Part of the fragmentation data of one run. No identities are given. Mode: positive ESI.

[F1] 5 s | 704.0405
644.011 | 999; 602.019 | 137; 645.019 | 121;
685.976 | 55; 582.013 | 45

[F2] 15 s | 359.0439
269.049 | 999; 359.043 | 741; 199.991 | 379;
301.038 | 376; 204.024 | 313; 255.033 | 269;
132.004 | 250; 257.048 | 187; 146.019 | 111;
126.975 | 96; 226.007 | 90; 270.052 | 88;
315.052 | 86; 243.034 | 75

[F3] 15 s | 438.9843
403.007 | 999; 381.023 | 255; 404.010 | 128;
80.948 | 114; 164.929 | 109; 199.991 | 100;
135.002 | 69; 323.019 | 64; 255.032 | 51;
337.035 | 45; 191.039 | 40; 335.024 | 40;
382.029 | 40; 203.052 | 39

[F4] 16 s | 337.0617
337.061 | 999; 204.024 | 784; 279.057 | 718;
132.003 | 657; 146.019 | 401; 203.077 | 373;
178.008 | 296; 175.045 | 250; 233.050 | 248;
261.045 | 167; 221.050 | 153; 138.052 | 151;
235.066 | 103; 160.035 | 89

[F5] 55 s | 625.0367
622.028 | 999; 623.031 | 178; 540.005 | 111;
477.989 | 43; 558.017 | 35

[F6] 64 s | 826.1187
622.030 | 999; 188.070 | 347; 623.035 | 176;
205.097 | 131; 189.075 | 49

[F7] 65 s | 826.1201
622.029 | 999; 188.070 | 336; 623.032 | 148;
205.097 | 136; 189.073 | 41; 146.060 | 30

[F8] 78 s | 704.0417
644.011 | 999; 645.010 | 127; 602.016 | 93;
622.028 | 48; 582.008 | 44; 646.021 | 43

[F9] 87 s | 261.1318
261.131 | 999; 84.045 | 110; 86.095 | 85;
130.054 | 63; 198.111 | 45

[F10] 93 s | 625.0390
622.029 | 999; 623.032 | 170; 540.006 | 113;
477.990 | 44; 558.017 | 35

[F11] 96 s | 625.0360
622.029 | 999; 623.031 | 181; 540.006 | 114;
477.990 | 43; 558.018 | 37

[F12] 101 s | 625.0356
622.029 | 999; 623.032 | 185; 540.006 | 112;
477.990 | 46; 558.017 | 42

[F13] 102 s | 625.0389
622.029 | 999; 623.031 | 173; 540.006 | 105;
477.990 | 41; 558.017 | 37

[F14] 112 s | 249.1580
146.060 | 999; 118.065 | 455; 144.081 | 442;
188.071 | 393; 249.158 | 176; 143.074 | 143;
170.060 | 94; 115.057 | 87; 147.065 | 57;
189.074 | 56; 235.282 | 49

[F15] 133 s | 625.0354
622.029 | 999; 623.032 | 178; 540.006 | 116;
477.989 | 41; 558.017 | 38

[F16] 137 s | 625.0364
622.029 | 999; 623.032 | 178; 540.007 | 105;
477.990 | 40; 558.017 | 37

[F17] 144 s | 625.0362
622.028 | 999; 623.031 | 176; 540.006 | 114;
477.989 | 45; 558.016 | 32

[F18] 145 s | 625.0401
622.028 | 999; 623.031 | 176; 540.007 | 112;
477.989 | 42; 558.017 | 38

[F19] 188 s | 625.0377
622.029 | 999; 623.032 | 174; 540.006 | 109;
477.990 | 42; 558.016 | 37

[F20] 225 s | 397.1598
397.159 | 999; 361.181 | 72; 229.104 | 29

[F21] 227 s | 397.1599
397.159 | 999; 361.186 | 86

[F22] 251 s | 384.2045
384.203 | 999; 110.072 | 225; 130.060 | 182;
154.098 | 152; 371.088 | 143; 295.193 | 137;
355.134 | 137; 233.067 | 128; 313.201 | 118;
162.068 | 115

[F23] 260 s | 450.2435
450.243 | 999; 447.234 | 92; 448.241 | 34;
304.191 | 33; 233.067 | 33; 447.737 | 28;
251.076 | 25; 159.093 | 24; 133.092 | 23;
137.055 | 23; 271.140 | 23; 300.925 | 23

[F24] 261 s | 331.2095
331.209 | 999; 255.114 | 251; 227.117 | 63;
329.195 | 54; 256.117 | 42; 210.092 | 41;
240.089 | 34; 227.083 | 31; 241.097 | 23;
191.081 | 22; 283.108 | 18; 243.165 | 16;
212.094 | 16; 120.047 | 15

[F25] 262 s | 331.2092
331.210 | 999; 255.113 | 266; 329.195 | 90;
227.118 | 85; 240.090 | 51; 241.097 | 38;
268.096 | 24; 227.083 | 23; 212.104 | 23;
199.124 | 19; 256.117 | 19; 214.108 | 17;
120.084 | 16; 210.088 | 14

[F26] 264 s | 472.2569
472.256 | 999; 469.249 | 57; 470.256 | 40;
133.088 | 35; 469.747 | 33; 142.935 | 33;
80.947 | 28

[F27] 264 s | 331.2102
241.098 | 999; 226.073 | 287; 283.107 | 274;
331.207 | 273; 213.103 | 257; 255.114 | 242;
242.099 | 125; 240.090 | 119; 229.099 | 116;
227.119 | 99; 212.095 | 75; 284.111 | 74;
227.078 | 73; 329.191 | 60

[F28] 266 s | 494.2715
494.270 | 999; 491.158 | 66; 320.130 | 54;
491.266 | 30; 332.219 | 29; 492.161 | 27;
469.255 | 19; 89.062 | 19; 492.267 | 18;
491.761 | 16; 189.046 | 15; 144.076 | 15;
285.134 | 15; 173.125 | 14

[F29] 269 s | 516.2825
516.284 | 999; 333.060 | 48; 513.276 | 41;
133.085 | 38; 513.778 | 38; 514.230 | 20;
177.111 | 19

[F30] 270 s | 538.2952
538.296 | 999; 535.787 | 31; 535.283 | 21;
89.059 | 19; 536.295 | 17; 177.114 | 14;
144.077 | 11; 221.141 | 11; 209.115 | 10

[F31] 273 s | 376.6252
297.124 | 999; 125.005 | 251; 298.125 | 221;
120.014 | 158; 269.127 | 144; 299.141 | 144;
255.114 | 130; 240.114 | 123; 271.108 | 113;
225.098 | 112; 211.091 | 105; 206.103 | 103;
238.110 | 103; 277.095 | 92

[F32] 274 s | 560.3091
560.308 | 999; 387.211 | 59; 199.020 | 36;
557.299 | 34; 177.114 | 24

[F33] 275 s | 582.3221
582.322 | 999; 579.311 | 29; 89.060 | 22;
133.087 | 21; 177.113 | 19; 579.822 | 16;
580.325 | 14

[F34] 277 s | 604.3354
604.335 | 999; 166.092 | 30; 601.328 | 24;
89.058 | 21; 600.803 | 20; 133.087 | 15

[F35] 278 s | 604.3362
604.334 | 999; 133.085 | 88; 177.112 | 76;
299.143 | 67; 102.067 | 57

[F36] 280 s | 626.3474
623.031 | 999; 624.034 | 255; 541.010 | 115;
626.347 | 77; 622.026 | 55; 540.008 | 40;
542.011 | 37; 559.023 | 37; 478.991 | 32

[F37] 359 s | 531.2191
531.222 | 999; 355.186 | 796; 309.181 | 342;
356.192 | 204; 485.221 | 153; 199.021 | 58;
310.186 | 57; 486.215 | 51; 494.281 | 43

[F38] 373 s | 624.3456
622.029 | 999; 540.006 | 117; 255.211 | 69;
477.990 | 47; 558.016 | 39

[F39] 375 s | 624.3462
622.029 | 999; 255.211 | 258; 540.006 | 126;
273.222 | 56; 256.215 | 47; 477.989 | 46;
449.254 | 42; 558.017 | 40

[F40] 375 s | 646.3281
469.293 | 999; 470.295 | 278; 451.283 | 136;
646.329 | 113; 511.302 | 70; 471.295 | 46;
452.290 | 40; 179.069 | 32

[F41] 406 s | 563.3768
563.379 | 999; 473.205 | 40; 310.755 | 28

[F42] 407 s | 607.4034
607.402 | 999

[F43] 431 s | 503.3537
503.355 | 999; 467.304 | 130; 468.301 | 87;
82.945 | 39

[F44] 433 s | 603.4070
603.405 | 999; 489.257 | 120; 490.262 | 53

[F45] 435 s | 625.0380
622.028 | 999; 623.032 | 169; 540.006 | 109;
477.990 | 43; 558.016 | 36

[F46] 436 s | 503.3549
503.357 | 999; 467.299 | 111; 485.210 | 32;
137.057 | 30

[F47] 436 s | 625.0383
622.029 | 999; 623.031 | 175; 540.006 | 107;
477.991 | 41; 558.018 | 34

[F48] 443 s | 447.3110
255.211 | 999; 273.222 | 585; 256.214 | 198;
161.130 | 185; 274.225 | 167; 447.308 | 106;
147.119 | 95; 133.104 | 78; 199.148 | 73;
173.134 | 68; 159.118 | 65; 145.103 | 55;
201.161 | 48; 213.170 | 45

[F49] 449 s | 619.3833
540.006 | 999; 477.989 | 368; 558.016 | 348;
475.995 | 207; 393.970 | 199; 455.987 | 192;
415.971 | 127; 413.976 | 123; 331.954 | 107;
541.010 | 80; 351.960 | 74; 457.983 | 58;
289.943 | 57; 353.956 | 51

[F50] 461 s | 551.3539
551.355 | 999; 549.379 | 74; 193.084 | 49;
435.194 | 44

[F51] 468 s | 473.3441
473.344 | 999; 140.037 | 143; 121.108 | 22;
159.118 | 22

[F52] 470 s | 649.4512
649.450 | 999; 557.321 | 37

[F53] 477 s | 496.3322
496.331 | 999; 494.277 | 130; 493.278 | 78;
355.217 | 69; 381.152 | 57

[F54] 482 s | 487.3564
487.358 | 999; 485.323 | 266; 145.100 | 60;
343.225 | 55; 331.265 | 50

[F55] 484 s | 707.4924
707.492 | 999; 425.233 | 28

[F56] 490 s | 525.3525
525.352 | 999; 522.592 | 76; 523.605 | 50;
89.060 | 48; 123.043 | 46

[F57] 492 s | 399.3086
399.309 | 999; 311.295 | 166; 343.220 | 40;
115.962 | 28

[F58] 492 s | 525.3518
525.351 | 999; 522.594 | 83; 523.603 | 66;
469.321 | 39; 273.179 | 39; 487.340 | 32;
449.291 | 31; 361.234 | 27; 343.222 | 27

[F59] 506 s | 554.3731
554.370 | 999; 551.633 | 71; 552.624 | 21;
137.054 | 19; 519.306 | 18; 256.263 | 16;
283.266 | 16; 505.332 | 16

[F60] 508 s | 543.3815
389.250 | 999; 447.296 | 992; 505.335 | 421;
506.337 | 368; 331.215 | 310; 371.240 | 288;
448.295 | 249; 99.080 | 240; 117.090 | 225;
540.536 | 225; 157.097 | 218; 175.129 | 208;
233.176 | 208; 313.201 | 198

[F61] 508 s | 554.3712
554.371 | 999; 551.632 | 60; 201.110 | 29;
519.303 | 23; 311.298 | 19; 137.096 | 16;
223.093 | 16; 107.967 | 15; 80.948 | 15

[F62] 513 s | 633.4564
633.455 | 999; 519.261 | 63; 345.238 | 60;
343.224 | 57; 631.449 | 32; 344.221 | 28;
630.423 | 18

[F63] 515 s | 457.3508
457.350 | 999; 343.230 | 91; 398.265 | 63;
147.117 | 48; 139.073 | 41; 151.146 | 40;
221.077 | 40; 123.119 | 37

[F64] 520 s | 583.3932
583.391 | 999; 529.278 | 19; 581.367 | 16;
447.296 | 15

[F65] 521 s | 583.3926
583.391 | 999; 581.386 | 16; 337.236 | 12;
581.328 | 10; 179.070 | 10; 175.032 | 10

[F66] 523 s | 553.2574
553.256 | 999; 550.631 | 348; 551.629 | 161;
419.186 | 115; 471.365 | 72; 420.189 | 44;
361.233 | 28; 472.368 | 28; 311.297 | 24

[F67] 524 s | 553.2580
553.257 | 999; 550.630 | 834; 551.636 | 403;
551.331 | 93; 419.183 | 80; 471.356 | 78;
361.232 | 56; 521.318 | 49; 472.373 | 48;
253.104 | 47; 311.302 | 46

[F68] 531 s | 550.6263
550.629 | 999; 298.348 | 45; 514.295 | 44;
513.286 | 42; 209.080 | 41; 199.135 | 39;
515.305 | 38; 437.211 | 36

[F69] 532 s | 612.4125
612.414 | 999; 283.260 | 106; 609.340 | 95;
251.094 | 89; 610.575 | 58; 164.918 | 43;
311.290 | 35; 610.319 | 34; 255.119 | 32

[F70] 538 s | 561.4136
561.415 | 999; 559.417 | 405; 339.252 | 108;
283.187 | 58; 559.293 | 56; 281.172 | 50;
559.126 | 47; 197.076 | 43; 340.248 | 37;
559.535 | 33; 282.281 | 33; 123.042 | 32;
544.407 | 29; 179.063 | 28

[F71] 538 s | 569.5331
569.533 | 999; 535.335 | 372; 513.293 | 204;
566.624 | 161; 551.525 | 155; 317.250 | 120;
536.334 | 109; 567.627 | 104; 195.099 | 91;
552.525 | 91; 237.112 | 90; 489.323 | 84;
267.122 | 72; 123.042 | 69

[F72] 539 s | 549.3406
549.340 | 999; 489.317 | 282; 377.193 | 190;
513.353 | 168; 437.213 | 131; 513.289 | 115;
547.382 | 82; 546.378 | 78; 223.062 | 67;
299.063 | 65; 514.294 | 60; 490.326 | 51;
225.072 | 51; 355.069 | 49

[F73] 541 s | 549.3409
549.340 | 999; 489.315 | 256; 513.355 | 251;
437.217 | 203; 355.068 | 200; 299.066 | 160;
546.396 | 155; 225.048 | 147; 298.346 | 141;
513.302 | 136; 515.319 | 127; 546.480 | 117;
490.324 | 111; 267.001 | 105

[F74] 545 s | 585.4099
361.232 | 999; 362.235 | 143; 585.412 | 126;
363.241 | 53; 117.069 | 44; 582.542 | 44;
295.113 | 43; 475.994 | 41; 558.019 | 41;
323.154 | 38

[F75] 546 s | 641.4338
641.436 | 999; 283.264 | 150; 607.400 | 72;
311.300 | 48; 391.298 | 32; 638.597 | 28;
608.401 | 28; 184.889 | 25; 284.267 | 25;
207.104 | 23; 307.080 | 22; 215.068 | 21;
267.160 | 21

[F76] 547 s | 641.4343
641.435 | 999; 311.296 | 57; 283.265 | 56;
312.299 | 28; 607.390 | 23; 389.253 | 18;
639.315 | 14; 638.620 | 14; 381.305 | 13;
447.290 | 12; 237.108 | 11; 162.910 | 11

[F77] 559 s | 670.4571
670.456 | 999; 311.296 | 27; 283.260 | 18;
195.096 | 14; 198.867 | 13

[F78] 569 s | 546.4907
546.492 | 999; 544.430 | 329; 298.346 | 255;
543.425 | 245; 529.485 | 157; 123.043 | 131;
544.393 | 131; 528.465 | 128

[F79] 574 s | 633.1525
633.150 | 999; 357.066 | 61; 223.062 | 38;
355.070 | 36; 356.072 | 36; 373.097 | 30;
287.008 | 24; 301.062 | 23; 343.018 | 22;
361.028 | 21; 358.071 | 21; 281.049 | 20;
268.994 | 19; 224.063 | 19

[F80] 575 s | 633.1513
633.150 | 999; 357.069 | 135; 356.070 | 65;
358.069 | 46; 301.063 | 39; 223.065 | 36;
355.070 | 33; 225.044 | 32; 373.100 | 32;
281.049 | 30; 287.012 | 26; 285.012 | 23;
299.062 | 21; 226.042 | 20

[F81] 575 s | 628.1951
355.071 | 999; 223.064 | 452; 356.072 | 415;
299.061 | 358; 285.010 | 266; 281.052 | 223;
357.068 | 207; 371.100 | 192; 267.001 | 176;
225.045 | 172; 359.028 | 123; 73.047 | 119;
429.087 | 116; 341.019 | 98

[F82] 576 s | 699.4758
699.477 | 999; 384.326 | 394; 401.354 | 147;
385.331 | 120; 665.599 | 120; 355.303 | 61;
402.354 | 54; 666.598 | 40; 329.158 | 30;
193.089 | 29; 123.045 | 26; 353.192 | 26;
279.080 | 23

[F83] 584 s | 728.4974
728.498 | 999; 123.042 | 32; 383.170 | 25

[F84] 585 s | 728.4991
728.497 | 999; 271.114 | 34; 284.812 | 32;
184.888 | 26

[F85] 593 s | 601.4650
601.468 | 999; 123.081 | 47; 184.891 | 41;
163.075 | 32

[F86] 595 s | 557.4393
557.440 | 999; 197.076 | 55; 80.947 | 51;
555.286 | 50; 251.127 | 44; 113.057 | 40;
183.119 | 38; 311.153 | 37

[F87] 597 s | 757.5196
757.520 | 999; 284.819 | 41; 181.086 | 41;
137.059 | 37; 123.040 | 31; 325.160 | 30

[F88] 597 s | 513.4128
513.415 | 999; 184.899 | 60; 511.295 | 57;
193.080 | 46; 207.065 | 46; 209.078 | 45;
284.816 | 45

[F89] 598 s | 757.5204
757.520 | 999; 757.436 | 24

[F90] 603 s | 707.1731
707.171 | 999; 355.067 | 74; 357.065 | 50;
356.075 | 49; 184.888 | 43; 223.062 | 40;
359.036 | 37; 140.072 | 32; 358.071 | 31;
371.106 | 31; 259.143 | 30; 209.077 | 28;
237.110 | 27; 327.138 | 25

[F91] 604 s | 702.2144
355.070 | 999; 299.063 | 425; 223.064 | 413;
359.031 | 351; 341.019 | 267; 356.071 | 265;
429.090 | 252; 285.009 | 234; 371.101 | 226;
357.070 | 223; 225.043 | 167; 281.052 | 165;
372.103 | 117; 297.082 | 107

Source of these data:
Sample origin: Homo sapiens
MS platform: maXis
Preparation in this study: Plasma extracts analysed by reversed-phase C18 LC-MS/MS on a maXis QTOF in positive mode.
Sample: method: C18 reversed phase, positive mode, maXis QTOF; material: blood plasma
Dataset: ONR - Human-Plasma - QTOF
Tags: human, plasma
